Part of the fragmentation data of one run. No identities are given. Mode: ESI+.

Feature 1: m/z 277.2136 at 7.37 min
93.0726[45]
107.0706[16]
123.0851[10]
123.1195[13]
125.0922[12]
127.1121[10]
140.9818[10]
167.1066[11]
173.1306[11]
175.1184[14]
179.1375[11]
231.1786[17]
233.1897[13]
277.2117[100]

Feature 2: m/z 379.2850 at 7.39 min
95.0756[19]
116.0687[26]
119.0886[15]
171.1223[18]
175.1292[14]
213.1067[14]
233.1843[14]
235.2375[16]
265.2394[26]
333.2036[14]
364.3124[15]
377.2411[33]
377.2962[20]
379.2889[100]

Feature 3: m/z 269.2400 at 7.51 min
95.0657[76]
109.1035[61]
155.0865[29]
155.1083[54]
187.1444[100]
193.1232[34]
203.0580[59]
209.2250[47]
251.2411[36]
253.2225[53]
267.1476[87]

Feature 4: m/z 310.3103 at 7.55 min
83.0875[6]
91.0476[5]
97.0684[8]
153.0741[4]
170.1515[8]
171.1671[5]
219.2068[6]
240.2407[5]
255.2043[5]
291.1935[5]
293.2120[9]
308.2243[5]
308.2983[14]
310.3096[100]

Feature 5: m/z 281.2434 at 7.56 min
93.0698[77]
96.0915[71]
97.0876[77]
109.0879[53]
127.1129[55]
149.1346[66]
177.1651[59]
233.2410[59]
246.2168[55]
264.2263[100]
265.1698[64]
279.2234[63]
279.2463[64]
281.2439[86]

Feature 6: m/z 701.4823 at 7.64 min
85.0823[3]
109.0952[3]
113.0648[3]
132.1017[3]
165.1642[3]
233.0859[5]
249.1369[3]
307.2007[3]
372.2823[5]
462.3359[3]
561.3726[3]
699.5256[4]
699.5585[4]
701.4833[100]

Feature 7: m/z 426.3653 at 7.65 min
111.0823[100]
120.0824[41]
126.1375[41]
151.0700[47]
166.0894[99]
171.1377[41]
181.9992[59]
188.1308[50]
269.1175[48]
279.1456[42]
292.2598[55]
297.2477[43]
408.3513[50]
411.3603[52]

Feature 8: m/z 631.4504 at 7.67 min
244.1590[9]
296.2379[6]
319.2177[13]
321.2370[13]
335.1698[7]
335.2201[41]
336.2137[8]
337.1058[8]
337.2196[9]
628.4123[8]
628.4577[6]
629.3593[18]
629.4449[71]
631.4491[100]

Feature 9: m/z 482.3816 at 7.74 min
97.0647[5]
114.0578[8]
152.1103[7]
168.1370[100]
169.1403[16]
170.1190[9]
184.1207[6]
185.1202[11]
202.1429[54]
228.1527[9]
295.2661[10]
479.3339[7]
480.3449[8]
480.4187[6]

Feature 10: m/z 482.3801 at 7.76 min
95.0870[11]
97.0966[11]
114.0547[21]
125.0970[19]
168.1068[13]
168.1379[100]
169.1459[19]
170.1165[13]
186.1543[13]
189.1127[30]
202.1457[39]
228.1621[12]
479.3329[11]
480.3365[15]

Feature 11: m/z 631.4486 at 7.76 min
313.1965[5]
317.2059[7]
319.2215[16]
320.2304[6]
335.2184[33]
336.2132[8]
337.1018[6]
351.2010[5]
351.2518[5]
389.2536[7]
447.2577[6]
628.4262[6]
629.4335[44]
631.4529[100]

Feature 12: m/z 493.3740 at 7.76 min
141.0900[20]
180.1276[19]
203.1018[31]
213.1534[97]
214.1427[29]
244.1897[25]
263.2267[21]
295.1422[21]
309.2946[29]
321.2816[100]
322.2906[30]
353.2458[27]
491.3183[57]
491.3832[50]

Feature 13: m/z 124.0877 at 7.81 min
124.0626[17]
124.0894[100]

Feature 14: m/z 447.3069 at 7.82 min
167.0676[6]
275.1997[5]
303.2287[100]
304.2327[14]
343.1612[4]
445.1639[3]
445.2300[16]

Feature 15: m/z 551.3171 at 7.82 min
139.1122[3]
265.2580[2]
267.1139[2]
269.1754[3]
271.1672[2]
293.2092[2]
296.1848[3]
339.2914[5]
451.2710[4]
477.1980[2]
477.2426[4]
548.3621[2]
549.3726[41]
551.3194[100]

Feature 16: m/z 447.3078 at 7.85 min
167.0666[15]
275.1960[9]
303.1644[6]
303.2273[100]
304.1787[5]
304.2294[22]
305.2425[5]
333.1187[5]
389.1747[4]
430.3783[4]
445.2049[20]
445.2309[24]
445.3602[5]
447.3051[12]

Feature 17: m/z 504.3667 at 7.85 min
154.0437[16]
159.1195[25]
177.1094[38]
195.1013[17]
196.1241[17]
207.0637[18]
207.0976[100]
208.1030[27]
223.1441[16]
228.1338[18]
337.2429[19]
468.4019[16]
477.0852[17]
483.2930[17]

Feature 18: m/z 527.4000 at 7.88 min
107.0855[18]
171.0988[21]
189.1154[35]
227.1318[77]
243.1401[20]
245.1391[100]
265.2498[23]
278.2204[22]
339.2868[25]
467.3573[21]
509.3852[75]
510.3187[19]
510.3840[91]
525.3671[32]

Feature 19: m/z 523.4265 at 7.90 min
95.0669[26]
139.1209[26]
165.0892[26]
177.1287[29]
189.1073[46]
195.1388[26]
211.2029[76]
277.1949[34]
277.2189[71]
295.2219[100]
296.2274[33]
337.2706[29]
521.3371[28]
521.3940[82]

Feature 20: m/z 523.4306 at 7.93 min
189.1116[49]
194.2077[18]
211.2049[63]
229.1390[18]
265.2567[17]
277.2165[75]
278.2168[18]
295.2271[100]
296.2325[35]
297.1945[17]
467.3412[22]
507.3524[28]
521.3224[48]
521.3654[39]

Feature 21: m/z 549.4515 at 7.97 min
93.0747[10]
123.1171[12]
173.1208[12]
179.1356[15]
189.1068[25]
195.1446[17]
237.2134[22]
251.1821[13]
259.2052[13]
277.2143[57]
278.2220[11]
295.2265[100]
377.2641[9]
377.3445[18]

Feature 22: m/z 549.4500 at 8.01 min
121.1028[11]
189.1120[32]
195.1413[17]
237.2199[18]
238.2261[10]
249.2150[12]
251.2033[12]
277.2171[65]
278.2282[9]
295.2264[100]
296.2280[12]
377.3436[18]
547.3530[12]
547.3932[11]

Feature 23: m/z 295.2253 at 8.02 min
107.0836[17]
141.9984[24]
170.1448[16]
180.1415[20]
189.1094[34]
233.2381[19]
251.2149[16]
259.1968[35]
275.1877[26]
277.2108[100]
278.1998[16]
279.2091[25]
279.2321[28]
293.2107[33]

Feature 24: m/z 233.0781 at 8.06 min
233.0001[14]
233.0781[100]

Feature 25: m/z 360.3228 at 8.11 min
105.0445[7]
105.0671[19]
107.0687[7]
122.0934[8]
163.0738[4]
167.9911[4]
236.9994[6]
240.9284[9]
357.0726[1]
360.3213[100]

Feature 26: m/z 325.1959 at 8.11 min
125.1352[4]
143.1089[5]
181.1305[3]
181.1654[2]
182.1003[4]
191.1072[2]
199.1973[2]
251.1438[3]
283.2479[3]
305.3211[3]
307.2629[3]
323.1437[2]
323.2711[3]
325.1977[100]

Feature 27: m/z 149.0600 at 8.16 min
105.0234[22]
149.0602[100]

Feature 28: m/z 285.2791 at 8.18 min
89.0629[23]
97.1047[34]
98.1048[10]
101.0518[26]
110.0962[16]
115.0554[19]
159.1399[15]
163.1495[23]
174.1570[18]
177.1194[15]
191.1711[10]
230.1956[21]
270.1050[12]
285.2827[100]

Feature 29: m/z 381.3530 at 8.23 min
99.0464[100]
102.0782[75]
112.1241[72]
145.0762[54]
151.0989[49]
159.1266[51]
163.1530[49]
196.0200[66]
199.1362[45]
237.2079[46]
242.1903[52]
269.2137[51]
338.2805[46]
354.2831[47]

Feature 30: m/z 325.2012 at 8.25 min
123.1200[7]
192.1690[5]
199.1615[2]
201.0972[9]
242.2733[5]
254.2445[10]
256.2513[9]
262.2555[8]
268.1645[9]
269.1207[5]
270.2755[8]
284.2696[5]
285.2697[5]
325.2007[100]

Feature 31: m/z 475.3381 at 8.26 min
105.0630[4]
111.1086[6]
139.1520[3]
147.0906[5]
148.1220[3]
157.1109[4]
195.0480[4]
195.0946[7]
303.2294[100]
304.2326[12]
304.3018[4]
305.2161[3]
429.3141[4]
473.3285[5]

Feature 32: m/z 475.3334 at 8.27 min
167.0963[9]
175.1487[9]
195.0979[14]
215.0966[9]
216.1282[19]
249.2213[9]
261.2051[12]
279.2307[16]
303.1596[14]
303.2296[100]
304.2091[12]
304.2422[11]
437.3692[11]
475.3356[17]

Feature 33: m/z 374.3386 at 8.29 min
149.0377[8]
157.1217[5]
195.1297[7]
354.2059[6]
355.3078[2]
368.8186[4]
374.3341[100]

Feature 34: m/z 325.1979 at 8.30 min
162.1700[5]
171.1125[6]
177.1309[5]
196.1428[6]
205.1267[10]
235.2118[4]
256.2517[10]
285.2804[7]
299.2779[3]
306.2599[8]
323.1971[7]
323.2391[6]
323.2858[5]
325.1973[100]

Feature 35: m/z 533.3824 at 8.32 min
109.0651[5]
111.1086[6]
165.1250[5]
180.1010[6]
207.0987[5]
251.1057[5]
277.1713[5]
277.2129[8]
279.1719[5]
279.2202[8]
335.2610[5]
531.3801[14]
531.4353[12]
533.3799[100]

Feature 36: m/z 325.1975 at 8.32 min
123.1174[10]
137.0648[11]
256.2607[7]
264.2387[11]
265.2596[5]
285.2999[16]
291.1906[9]
305.2424[12]
323.1895[8]
323.2804[10]
325.1943[100]

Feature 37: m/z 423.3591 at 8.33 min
97.1002[16]
141.0884[15]
160.1387[16]
162.9486[21]
180.9931[15]
195.1181[15]
207.1831[17]
217.1869[23]
231.1777[24]
231.2180[19]
242.2005[14]
295.2385[16]
407.3508[19]
423.3530[100]

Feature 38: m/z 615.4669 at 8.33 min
108.0829[17]
121.0599[14]
139.1155[16]
159.1024[16]
279.2165[21]
317.1889[32]
318.2153[18]
319.2243[75]
320.1634[17]
321.1972[22]
321.2396[43]
457.3675[16]
612.3949[18]
613.4472[100]

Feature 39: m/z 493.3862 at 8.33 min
95.0783[27]
117.0682[24]
135.1135[38]
136.1226[25]
156.1033[23]
186.1490[22]
199.1305[24]
213.1626[23]
215.1306[40]
260.2189[34]
277.2220[22]
475.3903[27]
490.3817[56]
491.3847[100]

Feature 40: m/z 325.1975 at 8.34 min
85.1026[9]
109.0969[9]
138.1452[10]
143.0918[10]
195.1677[8]
197.1221[9]
213.1930[8]
219.2148[7]
227.1781[9]
256.2587[14]
265.2530[8]
268.2386[10]
323.2939[8]
325.1973[100]

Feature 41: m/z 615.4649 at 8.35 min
172.0997[8]
185.1112[7]
207.1031[7]
317.2054[24]
319.2240[26]
320.2299[14]
321.2420[13]
334.2141[9]
335.2149[32]
336.2210[8]
453.3521[7]
613.3839[17]
613.4417[37]
615.4643[100]

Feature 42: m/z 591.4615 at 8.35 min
277.2228[13]
279.2152[14]
279.2306[19]
288.1992[23]
291.2009[16]
295.2284[55]
306.2022[88]
307.2075[20]
308.2217[14]
335.2214[34]
336.2244[16]
588.4508[21]
589.4517[49]
591.4606[100]

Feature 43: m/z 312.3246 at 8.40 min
125.0988[21]
131.0882[16]
149.0606[41]
173.1035[16]
175.1254[17]
193.1069[14]
250.2323[8]
257.1830[5]
275.1919[12]
277.2242[16]
293.1954[26]
310.3214[19]
312.3249[100]

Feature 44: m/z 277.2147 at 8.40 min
151.1091[20]
163.1156[19]
171.1019[14]
193.1600[21]
233.1216[13]
275.2661[12]
277.2145[100]

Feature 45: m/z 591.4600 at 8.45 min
179.1416[25]
189.1128[31]
277.1852[22]
279.2307[66]
291.1989[33]
295.2290[47]
296.2291[30]
297.2333[43]
306.2003[54]
335.2170[27]
588.4733[37]
589.3804[23]
589.4530[67]
591.4603[100]

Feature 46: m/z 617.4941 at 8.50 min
189.1264[5]
301.2517[5]
319.2207[20]
320.2112[5]
321.2565[6]
335.2260[12]
337.2342[6]
505.4146[6]
525.4426[5]
599.4973[7]
614.4506[8]
615.3185[8]
615.4559[76]
617.4888[100]

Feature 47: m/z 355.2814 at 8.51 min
81.0704[12]
93.0620[10]
161.1283[18]
213.1766[9]
230.1399[9]
256.2685[7]
278.2267[12]
307.2358[7]
337.2465[9]
338.2038[9]
338.3499[14]
353.2799[13]
353.3593[17]
355.2803[100]

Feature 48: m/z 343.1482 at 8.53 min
105.0321[27]
106.0254[11]
157.1272[14]
163.0723[100]
189.1060[12]
243.1749[6]
245.0615[9]
282.1437[12]
285.3001[14]
301.1775[8]
326.2974[9]
341.2916[7]
341.3370[12]
341.3637[18]

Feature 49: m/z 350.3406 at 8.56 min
151.0930[10]
155.0748[3]
168.1372[15]
183.1069[10]
212.1808[8]
221.1127[6]
289.1856[10]
333.2730[9]
348.3171[9]
350.3393[100]

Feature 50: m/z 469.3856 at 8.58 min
109.0967[58]
171.1230[58]
173.1184[82]
189.1117[61]
196.1634[54]
223.1438[55]
280.1629[55]
357.2323[55]
357.3109[54]
369.2834[71]
393.3369[50]
466.3794[63]
467.2702[52]
467.3723[100]

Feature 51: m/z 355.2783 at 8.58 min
148.1184[5]
179.1467[3]
198.1845[5]
255.0415[5]
284.7941[6]
285.2051[4]
307.1908[5]
321.1781[7]
337.3398[8]
353.2426[8]
353.3610[16]
355.2831[100]

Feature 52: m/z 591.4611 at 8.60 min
95.0816[15]
195.0917[19]
291.1857[22]
293.2044[17]
297.2325[16]
319.2234[14]
335.2205[36]
336.2091[12]
520.4462[12]
574.4797[12]
588.4171[13]
588.4606[12]
589.4557[35]
591.4564[100]

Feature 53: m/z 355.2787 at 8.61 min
163.0777[11]
170.2052[11]
185.1683[12]
278.2191[12]
284.1671[5]
310.1789[11]
331.2907[7]
335.2636[7]
335.3547[3]
353.1581[10]
353.3603[24]
355.2816[100]

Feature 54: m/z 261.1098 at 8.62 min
260.9289[4]
261.0358[5]
261.0741[14]
261.1114[100]
261.2536[1]

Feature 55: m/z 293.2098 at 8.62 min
95.0503[100]
133.1036[58]
147.1023[61]
163.0043[38]
164.1140[36]
177.0966[42]
189.1202[42]
191.1547[34]
223.1263[71]
237.1386[75]
258.1936[40]
275.2039[89]
281.7280[34]
291.1997[34]

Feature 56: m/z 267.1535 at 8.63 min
265.1034[17]
267.1568[100]

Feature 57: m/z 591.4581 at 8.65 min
133.1046[20]
171.1251[21]
277.2089[23]
277.2282[16]
278.2292[15]
291.1766[22]
295.2623[15]
297.2224[19]
299.2529[15]
309.3204[18]
335.2224[19]
336.2195[16]
589.4337[56]
591.4516[100]

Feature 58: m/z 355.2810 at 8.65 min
201.1785[83]
222.0474[89]
230.1450[92]
338.3278[89]
353.2267[100]
353.3628[73]

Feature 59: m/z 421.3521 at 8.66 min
149.1298[6]
157.1021[9]
173.1120[6]
173.1360[10]
175.1476[15]
180.9859[8]
185.1231[7]
189.1657[6]
217.1621[44]
231.1686[6]
293.1066[8]
367.1863[12]
404.2429[7]
421.3470[100]

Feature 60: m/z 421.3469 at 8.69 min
119.0831[12]
158.1492[17]
161.0839[12]
173.1340[27]
180.9918[36]
185.1157[13]
199.1506[13]
215.1688[13]
217.1610[50]
217.2108[13]
227.1649[11]
237.0597[15]
367.1910[13]
421.3406[100]

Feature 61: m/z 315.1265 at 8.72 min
105.0285[10]
135.1124[13]
149.0352[27]
149.0575[100]
150.0639[12]
155.1116[12]
189.1159[14]
195.0961[11]
277.2216[15]
295.2086[6]
296.1698[10]
313.3648[6]

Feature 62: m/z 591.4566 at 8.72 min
95.0867[10]
109.0976[11]
235.0968[10]
293.2008[17]
293.2498[12]
306.2005[10]
309.2066[11]
309.2329[16]
321.2838[10]
335.2231[22]
337.2813[18]
589.4477[24]
589.4923[13]
591.4598[100]

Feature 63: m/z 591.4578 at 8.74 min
95.0856[11]
193.1074[14]
278.1617[11]
293.1842[10]
293.2396[13]
306.1987[16]
309.2356[21]
310.2490[10]
321.2699[15]
335.2172[28]
337.2684[30]
589.4141[21]
589.4797[18]
591.4605[100]

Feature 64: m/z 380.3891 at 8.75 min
88.1079[16]
109.0788[12]
121.0836[12]
131.0874[10]
152.0665[10]
184.1763[13]
198.1787[15]
205.1460[10]
212.2024[9]
226.2211[12]
284.2736[9]
321.3164[8]
378.2924[19]
380.3846[100]

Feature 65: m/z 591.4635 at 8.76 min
193.1183[13]
195.0953[26]
293.2006[19]
293.2479[22]
309.2112[14]
309.2401[41]
321.2660[26]
321.2888[18]
335.2187[30]
337.2747[14]
575.4494[12]
589.4028[11]
589.4592[29]
591.4627[100]

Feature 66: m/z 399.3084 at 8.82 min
129.0564[15]
156.1120[15]
173.1126[16]
177.1156[13]
199.9681[14]
285.2141[13]
297.2485[13]
303.3079[15]
315.2143[14]
330.2399[12]
380.3262[13]
381.3537[12]
397.3797[12]
399.3126[100]

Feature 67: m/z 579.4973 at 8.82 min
125.1007[20]
175.1062[30]
180.1292[23]
223.1582[18]
267.2673[27]
277.2092[86]
278.2202[40]
279.2299[18]
295.2206[100]
296.2186[20]
311.2675[22]
560.4741[20]
561.4150[21]
579.4979[33]

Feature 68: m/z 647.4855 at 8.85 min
168.1025[7]
184.0730[7]
239.1164[7]
259.1281[8]
265.2413[8]
323.2835[7]
333.2361[9]
337.0584[7]
337.0987[48]
350.2888[7]
645.4710[32]
645.5486[12]
645.6270[7]
647.4846[100]

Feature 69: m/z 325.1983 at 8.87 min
173.1354[7]
193.1230[7]
205.1253[9]
265.2205[11]
267.1429[13]
308.2614[9]
323.1807[14]
325.1943[100]

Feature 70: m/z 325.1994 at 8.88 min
153.0995[6]
225.1039[6]
233.0329[8]
269.1319[5]
307.3331[4]
323.2874[11]
325.1979[100]

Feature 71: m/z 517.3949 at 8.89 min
135.1154[48]
175.0101[100]
177.1635[65]
188.8082[59]
213.1396[55]
235.1047[83]
238.1838[82]
281.0802[67]
309.0454[51]
321.2850[49]
325.2889[81]
352.1974[75]
500.5031[61]
515.3063[54]

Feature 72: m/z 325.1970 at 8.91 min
90.0543[6]
153.9918[5]
235.2022[6]
250.2007[6]
269.1251[9]
269.1494[8]
291.1479[4]
306.2597[6]
307.3033[7]
308.2789[3]
323.2648[8]
325.1963[100]

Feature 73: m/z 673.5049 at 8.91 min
100.0800[3]
177.1317[3]
335.2211[4]
339.2927[4]
375.2550[4]
379.3098[3]
391.2531[6]
433.1791[3]
467.3594[3]
504.2393[4]
670.5144[4]
671.4332[5]
671.4926[12]
673.5001[100]

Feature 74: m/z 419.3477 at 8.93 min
164.1067[3]
177.1617[3]
179.1138[3]
184.0745[2]
239.1417[2]
275.2566[4]
286.2425[2]
332.2741[2]
367.1729[1]
373.3544[2]
414.1231[1]
417.2642[2]
419.3467[100]

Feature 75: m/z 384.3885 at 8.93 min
109.1004[67]
144.9782[77]
146.1071[69]
161.1071[64]
177.1711[80]
239.1330[86]
250.0378[100]
251.1299[58]
257.1960[64]
327.2035[69]
335.3281[53]
338.2058[63]
368.2391[58]
382.1209[92]

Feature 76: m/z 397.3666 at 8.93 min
81.0737[22]
107.0899[24]
109.0983[38]
132.0952[27]
145.1031[21]
199.0667[24]
255.1414[40]
291.1881[23]
309.3199[100]
310.3375[29]
313.2912[20]
337.1011[24]
377.3100[21]
395.3639[98]

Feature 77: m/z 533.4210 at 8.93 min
93.0686[12]
95.0858[12]
149.1380[10]
184.1305[11]
229.1993[11]
236.2159[11]
251.2290[12]
253.2101[13]
265.2553[13]
315.1555[11]
497.3748[13]
531.3928[39]
531.4704[10]
533.4139[100]

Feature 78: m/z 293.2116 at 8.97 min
111.0841[19]
185.1285[17]
189.1293[11]
191.1251[24]
223.1310[22]
241.1929[15]
248.2590[13]
259.2133[17]
275.1477[22]
275.2010[19]
276.1966[32]
277.1331[18]
277.2011[24]
293.2095[100]

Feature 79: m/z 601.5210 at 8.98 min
109.1037[10]
111.1218[10]
199.1397[13]
223.1123[10]
243.1787[10]
261.2275[13]
321.2344[16]
323.2816[13]
365.1351[23]
405.3015[11]
583.4965[12]
599.4333[10]
599.4785[13]
601.5163[100]

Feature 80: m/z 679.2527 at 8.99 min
95.0840[7]
109.1015[7]
242.1332[6]
245.1929[6]
337.0560[17]
337.0981[43]
338.1053[16]
353.3569[6]
365.1324[100]
365.2648[6]
366.1466[23]
675.5033[7]
676.5142[15]
677.5133[22]

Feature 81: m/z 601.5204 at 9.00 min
105.0697[9]
135.1203[7]
320.2871[7]
321.2292[7]
337.0564[7]
348.3207[7]
365.1143[8]
489.4037[9]
503.4510[7]
525.4595[7]
583.5038[9]
599.4615[12]
599.5035[7]
601.5166[100]

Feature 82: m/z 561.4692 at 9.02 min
99.0435[15]
117.1011[13]
170.1949[12]
201.1608[13]
241.7928[13]
277.2222[31]
278.2212[11]
279.2233[24]
308.2898[14]
543.4658[14]
543.4929[17]
559.4075[18]
559.4671[11]
561.4774[100]

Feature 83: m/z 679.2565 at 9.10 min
81.0215[4]
224.1979[4]
337.1037[37]
338.1085[11]
365.1324[100]
366.1359[19]
421.3192[4]
422.3370[4]
659.5184[5]
662.5215[4]
663.4601[5]
676.4583[6]
676.5172[10]
677.5220[9]

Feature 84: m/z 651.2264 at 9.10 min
135.1111[6]
206.1366[6]
279.2283[7]
291.2049[6]
337.0570[20]
337.1078[100]
338.1040[18]
355.2829[6]
411.3635[8]
480.4083[6]
530.4349[7]
648.4392[6]
648.4925[14]
649.4875[19]

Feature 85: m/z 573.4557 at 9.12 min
115.0740[9]
157.1258[9]
161.1359[10]
275.2006[11]
277.2173[9]
279.2375[13]
291.1889[19]
294.2397[11]
319.2083[10]
365.1412[10]
493.3935[7]
500.4625[8]
571.4626[8]
573.4600[100]

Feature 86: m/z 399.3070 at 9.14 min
161.1356[14]
173.1131[9]
192.1631[7]
219.1341[9]
255.1192[8]
271.0929[11]
284.3003[8]
300.1648[9]
381.3955[7]
397.2908[7]
397.3293[11]
397.3867[5]
399.3089[100]

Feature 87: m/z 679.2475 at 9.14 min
156.1113[5]
221.1414[4]
323.3029[5]
332.2817[5]
337.1065[49]
338.1013[8]
338.1203[12]
365.0787[10]
365.1339[100]
366.1303[21]
510.3756[4]
676.5209[12]
676.6070[5]
677.5378[21]

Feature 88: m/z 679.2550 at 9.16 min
233.1638[5]
271.2661[5]
337.0276[5]
337.1068[69]
338.1094[6]
365.0479[5]
365.1315[100]
366.0420[7]
366.1394[16]
367.1425[5]
675.5474[5]
676.4781[6]
676.5167[9]
677.5171[12]

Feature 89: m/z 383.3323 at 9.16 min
74.9204[34]
125.1332[55]
161.0951[34]
163.1026[55]
175.1126[42]
185.0191[42]
193.1945[39]
198.1200[35]
247.2386[100]
249.1404[35]
291.1970[50]
313.3193[36]
338.3455[76]
381.1030[45]

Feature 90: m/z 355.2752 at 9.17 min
175.1483[94]
222.0504[66]
227.1278[72]
238.1516[100]
294.2230[27]
353.1460[47]
353.2102[50]
353.2722[84]

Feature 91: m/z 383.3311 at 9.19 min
97.0644[24]
111.1139[16]
159.1106[24]
175.1181[20]
186.1382[15]
191.1774[15]
193.1990[8]
201.1644[22]
247.2174[25]
248.2543[18]
312.2959[9]
381.1291[10]
383.3317[100]

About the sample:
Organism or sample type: Homo sapiens
Mass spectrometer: maXis
Clinical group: deceased
Method: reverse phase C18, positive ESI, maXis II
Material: skin swab
Extract: 80% methanol
Treatment: decomposition of donor body outdoors
Data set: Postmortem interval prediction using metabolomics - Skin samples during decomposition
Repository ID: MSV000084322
